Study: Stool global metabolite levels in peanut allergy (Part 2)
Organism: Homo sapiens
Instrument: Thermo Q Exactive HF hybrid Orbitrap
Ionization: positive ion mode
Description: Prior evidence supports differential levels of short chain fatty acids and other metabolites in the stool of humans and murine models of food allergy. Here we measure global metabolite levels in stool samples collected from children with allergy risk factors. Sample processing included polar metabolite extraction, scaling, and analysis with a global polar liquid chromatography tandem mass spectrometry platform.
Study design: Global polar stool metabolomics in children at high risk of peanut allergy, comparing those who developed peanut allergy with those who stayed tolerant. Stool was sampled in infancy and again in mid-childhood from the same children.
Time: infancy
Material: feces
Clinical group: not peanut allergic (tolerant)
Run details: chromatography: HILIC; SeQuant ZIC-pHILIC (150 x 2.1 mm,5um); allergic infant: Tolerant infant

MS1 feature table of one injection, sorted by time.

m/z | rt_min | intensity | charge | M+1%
231.0683 | 19.37 | 1.0e5 | - | -
358.1990 | 19.39 | 2.6e5 | - | -
213.0987 | 19.39 | 2.5e5 | 1 | 7
137.1038 | 19.39 | 1.5e5 | - | -
319.1626 | 19.39 | 1.1e5 | 1 | 13
98.0607 | 19.39 | 7.0e4 | - | -
177.1095 | 19.39 | 6.9e4 | - | -
234.0775 | 19.41 | 4.7e5 | - | -
147.0810 | 19.41 | 1.5e5 | - | -
90.0952 | 19.41 | 9.5e4 | - | -
129.1028 | 19.41 | 9.2e4 | - | -
99.0924 | 19.41 | 9.1e4 | - | -
214.0912 | 19.47 | 1.1e5 | 1 | 9
147.1460 | 19.52 | 7.6e4 | - | -
112.0875 | 19.56 | 1.2e5 | - | -
182.1028 | 19.56 | 9.6e4 | - | -
137.0714 | 19.56 | 7.6e4 | - | -
120.9727 | 19.62 | 7.9e4 | 1 | 9
162.9294 | 19.64 | 9.6e4 | - | -
180.1599 | 19.64 | 6.7e4 | - | -
102.0920 | 19.71 | 1.4e5 | - | -
128.0711 | 19.73 | 1.1e5 | - | -
122.0069 | 19.75 | 1.0e5 | - | -
118.0867 | 19.84 | 3.6e5 | - | -
132.1024 | 19.84 | 3.3e5 | - | -
234.0778 | 19.84 | 1.6e5 | 1 | 6
88.0764 | 19.84 | 1.5e5 | - | -
182.1029 | 19.84 | 9.4e4 | - | -
146.9809 | 19.86 | 3.3e5 | - | -
137.9842 | 19.86 | 3.2e5 | - | -
96.9580 | 19.86 | 8.8e4 | - | -
103.1236 | 19.91 | 4.4e5 | - | -
138.0747 | 19.97 | 1.4e5 | 1 | 7
203.9562 | 20.00 | 8.9e4 | - | -
189.1798 | 20.00 | 6.4e4 | - | -
175.1601 | 20.08 | 6.4e4 | - | -
236.1841 | 20.10 | 2.8e5 | 1 | 6
105.0429 | 20.12 | 6.6e4 | - | -
101.1160 | 20.15 | 1.7e5 | - | -
175.0761 | 20.15 | 7.1e4 | - | -
162.9296 | 20.17 | 1.3e5 | - | -
175.1606 | 20.17 | 1.2e5 | - | -
175.0770 | 20.23 | 1.3e5 | - | -
219.1097 | 20.25 | 7.8e4 | - | -
74.0972 | 20.27 | 1.9e5 | - | -
197.1013 | 20.27 | 1.4e5 | - | -
219.1080 | 20.27 | 7.4e4 | - | -
327.0096 | 20.27 | 6.7e4 | 1 | 18
175.0774 | 20.30 | 1.6e5 | - | -
128.0712 | 20.30 | 6.8e4 | - | -
187.1192 | 20.32 | 5.0e5 | - | -
116.0711 | 20.32 | 1.8e5 | - | -
169.1088 | 20.32 | 1.3e5 | - | -
202.1912 | 20.32 | 7.5e4 | - | -
175.1612 | 20.34 | 1.6e5 | 1 | 7
203.9561 | 20.36 | 9.1e4 | - | -
255.0986 | 20.36 | 6.8e4 | - | -
106.9722 | 20.36 | 6.5e4 | - | -
180.0447 | 20.38 | 2.7e5 | - | -
197.1014 | 20.38 | 1.3e5 | - | -
184.1307 | 20.38 | 9.3e4 | - | -
214.0903 | 20.38 | 8.3e4 | 1 | 8
182.0241 | 20.38 | 6.9e4 | - | -
176.1164 | 20.40 | 3.7e5 | 1 | 5
213.0987 | 20.40 | 1.7e5 | - | -
184.1244 | 20.44 | 4.3e5 | - | -
182.1029 | 20.44 | 7.6e4 | - | -
137.9842 | 20.46 | 2.6e5 | - | -
175.0778 | 20.51 | 1.2e5 | - | -
185.0816 | 20.51 | 6.4e4 | - | -
236.1842 | 20.53 | 2.3e5 | - | -
175.1623 | 20.55 | 1.0e5 | - | -
105.0430 | 20.55 | 6.5e4 | - | -
214.0910 | 20.57 | 9.4e4 | - | -
203.9557 | 20.57 | 9.1e4 | - | -
180.1597 | 20.59 | 1.3e5 | - | -
202.1916 | 20.59 | 9.6e4 | - | -
130.0979 | 20.63 | 1.6e5 | - | -
144.0812 | 20.68 | 2.3e5 | - | -
214.0909 | 20.74 | 7.0e4 | - | -
130.0979 | 20.77 | 1.2e5 | - | -
112.0875 | 20.81 | 9.3e4 | - | -
203.9561 | 20.91 | 1.0e5 | - | -
130.0981 | 20.91 | 7.6e4 | - | -
186.9445 | 20.94 | 1.8e5 | - | -
236.1840 | 20.96 | 2.7e5 | - | -
189.1349 | 21.04 | 3.3e5 | - | -
120.9728 | 21.04 | 1.7e5 | - | -
130.0868 | 21.04 | 6.4e4 | - | -
143.0401 | 21.04 | 6.4e4 | - | -
88.0764 | 21.13 | 1.6e5 | - | -
203.9563 | 21.18 | 8.7e4 | - | -
74.0608 | 21.20 | 1.4e5 | - | -
136.9503 | 21.31 | 6.6e4 | - | -
189.1794 | 21.53 | 1.8e5 | - | -
120.9728 | 21.53 | 1.6e5 | - | -
136.9503 | 21.53 | 7.3e4 | - | -
213.0987 | 21.55 | 1.6e5 | - | -
90.0556 | 21.55 | 1.5e5 | - | -
234.0776 | 21.55 | 1.1e5 | - | -
236.1840 | 21.68 | 2.4e5 | - | -
180.1599 | 21.70 | 6.4e4 | - | -
96.9580 | 21.75 | 8.0e4 | - | -
122.0068 | 21.77 | 1.4e5 | - | -
214.0913 | 21.77 | 6.6e4 | - | -
136.9503 | 21.79 | 6.9e4 | - | -
182.0242 | 21.86 | 6.4e4 | - | -
145.0845 | 21.90 | 2.1e5 | - | -
203.9561 | 22.14 | 9.0e4 | - | -
143.0401 | 22.16 | 7.6e4 | - | -
136.9503 | 22.16 | 6.7e4 | - | -
146.1656 | 22.31 | 6.7e4 | - | -
162.9295 | 22.34 | 1.7e5 | - | -
148.1084 | 22.36 | 2.7e5 | 1 | 3
203.9559 | 22.36 | 8.3e4 | - | -
113.1079 | 22.36 | 6.5e4 | - | -
132.1025 | 22.38 | 3.1e5 | - | -
234.0776 | 22.38 | 1.3e5 | - | -
162.1111 | 22.45 | 1.9e5 | - | -
74.0608 | 22.45 | 1.3e5 | - | -
214.0910 | 22.45 | 7.2e4 | - | -
85.0767 | 22.45 | 6.7e4 | - | -
141.0514 | 22.47 | 6.3e4 | - | -
146.9807 | 22.64 | 3.3e5 | - | -
203.9561 | 22.64 | 9.4e4 | - | -
234.0776 | 22.71 | 1.3e5 | 1 | 6
180.1599 | 22.77 | 6.9e4 | - | -
214.0907 | 22.81 | 7.5e4 | - | -
234.0776 | 22.90 | 1.5e5 | - | -
146.1656 | 22.90 | 6.9e4 | - | -
145.0846 | 22.92 | 2.1e5 | - | -
137.9842 | 22.99 | 3.8e5 | - | -
234.0774 | 22.99 | 1.4e5 | - | -
90.0556 | 22.99 | 1.2e5 | - | -
203.9561 | 22.99 | 7.8e4 | - | -
118.0980 | 22.99 | 6.8e4 | - | -
120.9728 | 23.14 | 1.9e5 | - | -
74.0608 | 23.14 | 1.5e5 | - | -
234.0775 | 23.17 | 1.6e5 | - | -
141.0514 | 23.19 | 7.0e4 | - | -
189.1793 | 23.25 | 3.8e5 | - | -
203.9560 | 23.25 | 9.9e4 | - | -
234.0777 | 23.28 | 1.6e5 | - | -
118.0980 | 23.28 | 1.5e5 | - | -
180.1599 | 23.39 | 7.3e4 | - | -
101.0716 | 23.64 | 6.7e4 | - | -
146.1656 | 23.64 | 6.6e4 | - | -
234.0776 | 23.67 | 1.7e5 | - | -
122.0068 | 23.67 | 1.4e5 | - | -
214.0908 | 23.67 | 8.8e4 | - | -
157.1704 | 23.71 | 1.6e5 | 1 | 10
202.9219 | 23.73 | 3.1e5 | - | -
120.9727 | 23.75 | 1.7e5 | - | -
203.9560 | 23.75 | 8.8e4 | - | -
141.0513 | 23.82 | 7.1e4 | 1 | 10
214.0911 | 23.84 | 9.5e4 | - | -
203.9560 | 23.87 | 8.2e4 | - | -
234.0774 | 24.21 | 1.4e5 | 1 | 7
136.9503 | 24.21 | 6.9e4 | - | -
96.9580 | 24.30 | 9.6e4 | - | -
88.0764 | 24.33 | 1.6e5 | - | -
234.0772 | 24.35 | 1.2e5 | - | -
143.0401 | 24.52 | 1.5e5 | - | -
132.1023 | 24.68 | 3.2e5 | - | -
182.0241 | 24.68 | 8.4e4 | - | -
141.0513 | 24.68 | 7.7e4 | - | -
234.0776 | 24.72 | 1.6e5 | - | -
213.0987 | 24.74 | 2.2e5 | - | -
214.0911 | 24.74 | 8.3e4 | - | -
203.9561 | 24.76 | 8.1e4 | - | -
143.0400 | 24.91 | 1.6e5 | - | -
119.0401 | 24.91 | 1.2e5 | - | -
203.9562 | 24.94 | 7.4e4 | - | -
214.0910 | 24.96 | 8.8e4 | - | -
143.0400 | 25.11 | 1.5e5 | - | -
234.0774 | 25.14 | 1.6e5 | - | -
199.1305 | 25.26 | 9.7e4 | - | -
199.1308 | 25.33 | 7.4e4 | 1 | 10
146.0928 | 25.39 | 1.9e5 | - | -
74.0608 | 25.50 | 1.3e5 | - | -
186.9445 | 25.61 | 8.7e4 | - | -
74.0608 | 25.67 | 1.3e5 | - | -
182.0241 | 25.67 | 8.8e4 | - | -
214.0910 | 25.76 | 8.2e4 | - | -
119.0401 | 25.78 | 1.4e5 | - | -
214.0913 | 25.93 | 7.4e4 | - | -
116.0711 | 25.96 | 9.4e4 | - | -
128.9270 | 26.18 | 1.1e5 | - | -
274.9102 | 26.24 | 2.7e5 | - | -
256.0599 | 26.24 | 7.3e4 | - | -
526.8859 | 26.26 | 8.5e4 | - | -
358.9171 | 26.29 | 2.3e5 | - | -
380.8988 | 26.29 | 1.5e5 | - | -
162.9295 | 26.29 | 1.1e5 | - | -
234.0775 | 26.31 | 4.9e5 | 1 | 4
358.9197 | 26.31 | 1.9e5 | 1 | 7
318.9010 | 26.31 | 1.8e5 | - | -
208.9387 | 26.31 | 1.2e5 | - | -
180.1597 | 26.31 | 1.1e5 | - | -
213.0987 | 26.31 | 1.1e5 | - | -
